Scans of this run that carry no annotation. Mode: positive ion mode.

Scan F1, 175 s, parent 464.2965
429.2593 999
429.2948 837
447.2751 698
447.3051 651
411.2628 372
411.2845 332
245.1350 247
430.2574 154
448.3035 150
447.2328 146
227.1279 146
428.2818 131
401.2766 120
203.1298 115
259.1540 108
446.2960 101
430.2963 100
109.1011 90
446.2580 82
429.3571 79
205.1570 78
383.2831 76
189.1208 66
201.1179 66
165.0837 65
412.2972 63
393.2582 63
151.0731 62
427.2817 62
387.2862 59
412.2614 58
367.2594 58
119.0915 54
369.2444 53
445.2892 52
221.1486 51

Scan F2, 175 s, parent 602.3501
95.0483 999
123.0811 772
117.0895 744
161.0938 661
105.0705 628
147.0408 620
109.0643 567
91.0560 562
602.3462 556
145.1003 551
567.2794 537
107.0863 479
131.0879 470
181.1155 459
135.0836 432
233.1522 421
237.1297 401
367.2252 393
121.1055 390
159.0822 390
171.1098 362
141.0909 360
141.0639 349
81.0690 340
93.0720 324
125.0929 313
152.0846 304
197.1286 302
167.1078 296
191.1097 290
183.1116 285
151.0770 280
133.0981 269
235.1427 266
279.1215 266
173.1300 263

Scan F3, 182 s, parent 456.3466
456.3455 999
439.2463 105
439.2734 86
421.2588 70
439.3120 47
403.2464 39
403.2771 37
421.2874 33
421.2183 26
420.2933 26
438.2677 23
438.2739 22
135.0807 22
109.1015 21
439.3599 19
123.1157 17
133.0973 17
167.1051 16
173.1288 16
299.2000 16
437.3505 16
203.1789 16
422.2221 15
191.1394 15
375.2528 15
147.1156 14
161.1333 14
81.0684 14
119.0819 14
255.1717 13
189.1644 13
95.0856 12
299.1908 12
437.2668 12
373.2691 12
419.3332 12

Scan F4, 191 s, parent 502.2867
485.3223 999
485.2876 990
331.1884 804
467.2781 725
313.1772 456
449.3015 353
105.0323 333
453.2245 311
483.3078 256
295.1677 227
484.3266 223
449.2603 204
177.0888 201
468.2776 180
161.0976 175
159.1200 164
486.3135 158
285.1842 153
486.2877 148
189.1260 143
163.0808 143
243.1381 135
255.1360 130
425.2710 123
201.1249 114
465.3071 110
151.0774 107
466.3185 107
345.2055 105
109.0992 103
217.1156 103
332.1924 99
165.0902 98
439.2593 97
135.0790 92
451.2657 84

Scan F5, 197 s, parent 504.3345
487.3029 999
469.2920 674
469.3251 673
504.3290 566
451.3034 399
488.3130 205
486.3328 167
433.2918 151
485.3239 139
470.3050 124
488.2733 108
470.3173 108
423.2862 91
468.3105 91
123.1161 79
452.3148 76
135.1179 72
467.3195 63
201.1309 53
487.4073 49
433.2544 46
409.2698 44
195.1354 43
137.0624 42
95.0456 41
452.2859 40
441.2979 39
133.1007 38
171.0954 38
489.3351 37
327.1902 35
233.1888 35
415.2941 35
449.3110 34
247.1780 33
181.1205 32

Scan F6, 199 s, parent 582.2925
547.2533 999
313.1811 696
295.1669 555
177.0866 393
267.1701 381
187.1142 300
149.0949 293
285.1856 293
189.1269 267
255.1354 262
109.1000 259
211.1105 242
161.0988 235
277.1641 233
225.1250 220
548.2512 209
355.1904 204
296.1707 201
133.1009 174
355.1954 173
211.1449 172
373.2004 171
231.1339 168
243.1395 166
107.0840 165
209.1369 163
225.1640 144
181.1182 140
249.1568 140
191.1012 137
175.1451 132
227.1431 132
234.1402 129
195.1115 124
229.1219 120
229.1565 120

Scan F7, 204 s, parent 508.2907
391.2115 999
491.3056 294
473.3192 281
473.2836 275
491.3267 242
473.3569 220
431.2410 196
455.3090 152
392.2127 134
455.3498 123
313.1792 104
331.1898 72
267.1751 57
490.3188 56
437.2993 55
472.3410 54
285.1800 53
474.3591 52
474.3318 50
295.1695 49
203.1054 48
149.0958 42
189.0921 41
245.1522 40
109.0985 40
225.1289 39
427.3128 38
161.0945 38
133.1038 37
181.1224 36
472.2812 36
241.1215 36
187.1110 35
123.0797 35
456.3611 35
257.1902 34

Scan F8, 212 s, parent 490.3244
473.3185 999
455.3109 600
455.2754 532
490.3226 491
437.3057 224
471.3422 209
472.3293 149
456.3116 146
474.2792 130
474.3180 127
472.2974 125
437.2634 122
454.3426 117
454.2968 115
413.2649 113
456.2745 112
313.1721 111
453.3370 104
438.3092 68
167.1065 63
436.3164 63
279.2054 58
409.2760 52
159.1137 51
191.1419 51
271.2115 50
197.1329 50
436.2558 49
201.1586 47
123.1165 47
429.2796 47
436.2824 47
409.3041 45
157.1017 43
250.1551 43
163.1154 42

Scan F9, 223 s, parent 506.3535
471.3096 999
489.3228 902
471.3410 883
453.3271 670
506.3482 463
489.2829 377
435.3252 235
488.3312 210
490.3500 151
453.2598 146
472.3542 137
470.3183 137
472.3248 119
470.3013 118
454.3371 106
472.2813 100
470.3336 97
297.2443 95
471.2394 82
109.1014 79
443.3183 72
205.1568 71
425.2946 68
157.0840 67
411.2504 67
469.3235 67
435.2849 65
189.1659 63
207.1733 63
436.3302 61
271.2436 58
301.1720 57
191.1690 56
411.2857 54
407.3355 54
452.3153 53

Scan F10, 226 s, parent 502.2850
485.3221 999
467.3108 780
88.0760 594
119.0846 326
415.2107 285
449.3027 273
484.2794 152
484.3147 133
486.3180 124
468.3098 109
439.2886 86
135.0854 83
483.3198 81
281.1369 78
163.1131 74
151.0777 65
164.1130 61
416.2128 58
133.1010 57
485.4027 56
177.1269 56
431.2868 51
421.3096 50
203.1415 50
325.2074 48
293.2115 47
125.0968 47
419.2864 47
171.1148 46
297.2126 46
409.2688 43
197.1340 43
466.3093 42
287.1914 42
427.2718 42
147.1122 41

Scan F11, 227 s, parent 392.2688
357.2255 999
201.1489 309
227.1256 300
187.1337 295
375.2508 263
149.0245 225
245.1362 215
375.2213 180
231.1234 137
358.2280 133
339.2450 96
189.1117 93
339.2611 81
375.2979 65
373.2694 60
374.2776 56
111.0784 55
213.1158 52
175.1488 45
333.2392 42
157.0947 41
329.2396 41
167.0362 39
189.1347 39
150.0263 37
175.1051 36
107.0863 33
312.2210 32
243.1752 32
321.2618 31
376.2448 31
151.1083 31
159.1134 31
161.1340 31
109.0368 30
229.1402 30

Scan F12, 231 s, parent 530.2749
391.2095 999
453.2282 197
513.2869 165
285.1860 133
392.2130 129
477.2719 127
495.2944 126
313.1793 96
454.2261 74
227.1417 71
161.0953 69
295.1660 67
137.0982 58
331.1891 58
267.1699 57
105.0360 55
165.0939 47
229.1262 44
159.1158 41
191.1034 40
257.1895 39
496.2668 37
189.0891 36
303.1880 35
197.1309 34
181.1225 33
187.1101 33
149.0927 32
191.1413 32
269.1621 32
239.1797 32
514.3304 31
253.1233 31
201.1221 31
467.2900 31
239.1532 30

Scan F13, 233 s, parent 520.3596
485.3201 999
503.3241 779
467.3092 395
520.3525 378
449.3030 150
502.3184 141
109.1004 132
484.3091 112
439.2961 107
425.2690 102
504.3232 102
191.1087 100
439.3259 94
486.3193 93
443.2840 93
247.1697 90
421.3023 90
504.3017 89
486.2924 89
504.3358 78
221.1551 77
457.2884 68
193.1539 67
501.3452 64
501.3199 59
427.2860 57
175.1098 56
469.3346 56
397.2770 54
425.3081 52
351.2536 50
428.2800 50
371.2502 48
107.0837 48
191.1781 44
385.2672 43

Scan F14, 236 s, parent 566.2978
191.1065 999
433.2223 835
449.2124 587
151.0737 579
329.1761 553
489.2499 358
267.1745 344
531.3240 336
311.1562 334
149.0961 319
301.1781 257
313.1784 250
285.1850 213
171.1125 208
283.1655 198
159.1144 190
265.1587 190
255.1414 187
179.0712 186
549.2985 183
513.3205 178
271.1443 165
205.1237 154
221.1363 148
373.2089 146
253.1174 144
247.1282 140
450.2158 140
133.1001 139
177.0898 135
135.0793 134
549.3398 132
151.1151 131
161.1292 130
513.2761 129
299.1624 127

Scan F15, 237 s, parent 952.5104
375.2020 999
952.5139 810
121.1029 758
171.1149 548
83.0463 501
79.0543 472
109.0646 448
157.1021 412
173.0915 404
205.1184 385
229.1431 359
121.0651 330
132.0874 328
175.1333 328
105.0721 322
125.1251 315
153.0911 315
80.0553 301
81.0314 296
435.2654 283
95.0903 280
161.0970 278
95.0458 273
227.1286 270
93.0738 265
109.1003 260
267.1558 257
91.0547 254
288.1711 254
433.2494 252
119.0871 249
81.0691 246
127.0749 246
219.1350 244
255.1310 244
510.3101 241

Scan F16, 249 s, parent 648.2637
313.1794 999
267.1717 525
295.1703 388
475.2297 369
415.2148 355
373.2000 327
161.0978 309
187.1094 286
213.1323 274
227.1390 273
197.1293 272
239.1385 257
223.1531 222
191.1059 220
355.1882 210
177.1013 206
112.0380 203
149.0973 199
285.1823 195
145.1023 193
173.1350 185
157.1082 171
95.0864 170
255.1447 160
631.3718 160
185.1293 155
215.1111 152
235.1544 151
174.0390 150
135.0810 148
143.0867 146
225.1216 145
293.1489 140
268.1780 131
229.1286 130
314.1797 129

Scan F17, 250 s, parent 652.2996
475.2296 999
313.1780 615
267.1730 571
295.1692 534
88.0765 377
285.1816 267
161.0962 200
355.1875 185
277.1525 183
575.2455 170
123.0785 159
373.2037 153
599.3692 147
159.0769 144
191.1044 142
617.3661 137
159.1192 134
249.1596 125
476.2257 122
296.1680 119
314.1896 103
219.0957 101
147.0784 99
253.1605 99
227.1437 99
415.2215 96
125.0206 95
239.1044 95
201.1289 93
425.2809 92
229.1202 91
210.1303 89
177.0885 88
262.1285 84
185.1319 83
145.1007 82

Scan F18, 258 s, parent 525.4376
466.4025 999
525.4390 632
467.4063 180
489.3241 144
471.3436 67
490.3254 67
491.3093 53
472.3266 47
445.2904 40
123.1178 34
109.0987 34
473.2908 31
508.3777 31
507.3675 28
109.0640 28
429.2955 28
121.1047 27
473.3213 26
466.4725 26
491.2354 25
465.3922 25
507.3037 25
508.3266 25
447.2940 24
247.1724 24
165.1249 23
181.1212 23
291.2306 23
509.3708 21
455.3403 21
111.0802 20
171.1108 20

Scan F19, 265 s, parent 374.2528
119.0865 999
93.0703 976
289.2136 935
357.2410 928
107.0865 807
131.0863 749
133.1020 696
374.2510 625
95.0836 584
339.2152 498
105.0692 484
123.0814 463
121.0987 451
91.0515 435
339.2403 424
111.0776 421
147.1121 418
189.1245 413
149.0581 402
109.1029 390
171.1154 390
185.1327 390
151.1131 385
155.1080 379
177.1270 355
137.0980 353
173.1345 347
338.2368 344
97.0667 327
221.1556 327
185.1122 322
159.1151 319
95.0486 306
79.0532 295
149.1309 294
175.1496 292

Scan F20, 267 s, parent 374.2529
119.0856 999
357.2328 825
289.2124 718
91.0544 699
133.1012 570
121.0993 566
125.0981 563
147.1164 553
357.2813 500
93.0683 491
95.0855 491
107.0858 488
105.0670 469
149.0589 464
131.0830 428
109.0999 414
339.2484 398
161.1289 395
145.1018 383
149.0936 379
137.0982 354
81.0697 330
109.0631 326
221.1525 321
97.0637 288
135.1146 283
95.0490 280
175.1108 273
177.1273 267
321.2368 267
165.0862 261
185.1303 257
189.1251 252
139.1126 247
117.0694 246
146.1041 238

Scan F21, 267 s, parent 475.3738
475.3772 999
459.3093 144
457.3270 129
441.3051 123
457.2922 111
439.3178 102
439.2911 91
457.3634 87
458.2987 67
440.3241 43
421.3016 42
440.2813 40
423.2867 37
423.3248 37
458.2624 32
456.3501 24
456.3232 24
440.3645 23
395.2946 22
191.1436 19
141.0946 18
149.1311 18
456.3911 17
147.1144 16
167.1083 16
438.3430 16
123.1166 16
201.1625 15
397.2709 15
177.1233 15
422.3106 15
205.1880 14
187.1480 14
271.2075 14
179.1416 14
381.2744 14

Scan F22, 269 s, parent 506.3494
489.3192 999
471.3068 692
471.3453 664
506.3433 397
453.3351 293
453.3001 222
490.3249 173
435.3239 124
443.3125 120
207.1733 117
488.3134 105
470.3000 105
472.3134 98
472.3466 94
488.3372 91
470.3308 90
455.3481 79
437.3419 67
452.3243 62
454.3358 62
165.1293 61
411.2825 54
487.3373 54
417.3016 53
123.1168 52
383.2832 52
177.1599 52
429.2982 51
443.3474 51
469.3273 50
149.1299 43
263.1615 40
135.1143 40
99.0416 39
189.1648 39
205.1588 38

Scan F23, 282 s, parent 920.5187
920.5195 999
107.0862 696
173.1171 651
159.1157 639
295.1902 626
109.1031 620
93.0698 619
229.1431 607
95.0508 603
131.0863 598
135.0792 519
155.1066 480
129.0706 473
121.1009 420
137.0953 414
273.1841 410
227.1232 405
189.1193 388
81.0337 386
95.0836 384
143.0867 380
81.0699 373
241.1480 361
147.1211 350
281.1748 337
257.1950 335
423.2686 327
141.0701 318
223.1426 314
171.1147 301
91.0532 299
401.2493 297
163.1104 288
219.1436 284
125.0934 280
147.0805 280

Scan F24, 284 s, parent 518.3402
483.3118 999
501.3202 712
184.0744 340
465.2989 325
500.3170 270
484.3165 132
104.1062 123
502.3307 122
482.3000 102
437.3055 86
455.3203 65
466.3134 64
447.3098 57
499.3214 56
121.1012 52
149.1322 49
423.3051 48
453.3053 48
484.2739 48
467.3153 47
439.3117 46
453.2906 45
454.3206 44
313.2400 42
419.3148 42
441.2970 41
313.2274 40
453.3204 40
437.2662 39
181.1215 39
439.2851 39
459.3375 38
125.0949 37
137.0979 37
223.1486 36
421.3176 36

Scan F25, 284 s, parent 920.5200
920.5315 999
109.1008 791
95.0479 661
229.1435 629
131.0861 555
145.1022 507
97.0653 497
215.1362 494
183.1172 484
119.0834 423
227.1269 408
155.1046 407
197.1299 400
135.0819 391
295.1881 390
91.0542 379
133.1009 378
189.1172 376
93.0680 371
95.0889 370
241.1408 368
79.0547 367
169.1062 364
233.1500 364
221.1526 363
171.1004 362
117.0696 359
109.0658 358
257.1871 358
121.0731 356
105.0705 350
107.0844 338
121.1021 337
273.1819 330
177.1267 323
347.2221 295

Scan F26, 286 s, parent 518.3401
483.3100 999
501.3189 989
184.0727 431
465.3042 391
455.3054 194
104.1058 179
484.3088 174
500.3043 152
502.3213 123
447.2913 117
439.3164 92
482.3136 88
441.2557 84
467.3180 82
464.3116 82
425.2802 79
502.2852 78
437.2772 73
301.1800 67
397.2612 65
459.3060 65
222.1533 60
499.3296 59
219.1412 59
441.3190 58
466.3039 56
139.1084 55
435.2964 52
395.2575 52
331.2703 51
187.1518 51
423.2951 50
201.1672 49
457.3448 47
199.1470 47
135.0802 46

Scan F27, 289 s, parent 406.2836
371.2440 999
227.1268 342
201.1479 328
245.1375 235
347.2552 157
372.2471 154
389.2672 130
329.2486 120
171.1022 88
353.2490 61
189.1104 50
125.0969 48
325.2526 47
127.1099 42
185.1256 40
390.2712 37
343.2604 34
159.1190 30
109.1005 29
202.1510 29
228.1287 29
185.1172 28
369.2850 26
388.2557 26
246.1448 25
107.0892 25
257.2275 24
177.1236 24
343.2372 24
387.2296 22

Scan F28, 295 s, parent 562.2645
433.2192 999
313.1765 213
187.1131 202
295.1676 176
285.1838 176
229.1597 176
373.2031 175
434.2192 118
277.1535 105
267.1705 101
149.0966 95
527.3284 92
545.3419 85
201.1265 82
171.1142 80
215.1404 78
485.2163 74
257.1905 72
331.1911 71
255.1355 70
225.1266 68
527.2926 64
137.0948 57
121.1001 55
229.1211 54
257.1540 52
145.1025 47
213.1258 47
175.0755 47
173.1324 47
225.1627 44
189.1289 44
253.1532 42
155.0743 41
239.1430 40
247.1281 40

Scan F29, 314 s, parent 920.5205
920.5206 999
241.1433 904
119.0855 891
273.1825 837
229.1407 798
145.1023 728
227.1255 639
107.0841 632
121.1020 629
93.0695 579
257.1866 573
109.1030 542
171.1103 516
147.1195 490
79.0540 483
131.0862 483
171.1068 480
149.0943 455
91.0538 446
117.0698 445
133.1022 440
295.1938 429
137.0964 421
157.0986 402
255.1610 397
97.0662 366
105.0684 342
233.1516 337
173.1339 335
347.2226 335
81.0342 334
274.1918 324
189.1118 323
195.1369 307
365.2348 307
195.1164 305

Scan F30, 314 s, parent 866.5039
317.2104 999
515.2610 287
318.2140 148
299.1999 61
516.2609 51
313.1766 30
83.0490 29
295.1645 22
334.2391 20

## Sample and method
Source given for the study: eudicotyledons
Mass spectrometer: Maxis II q-TOF
Preparation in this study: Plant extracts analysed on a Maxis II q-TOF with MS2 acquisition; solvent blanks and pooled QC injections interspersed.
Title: Various plant parts
Keywords: Euphorbia, LC-MS
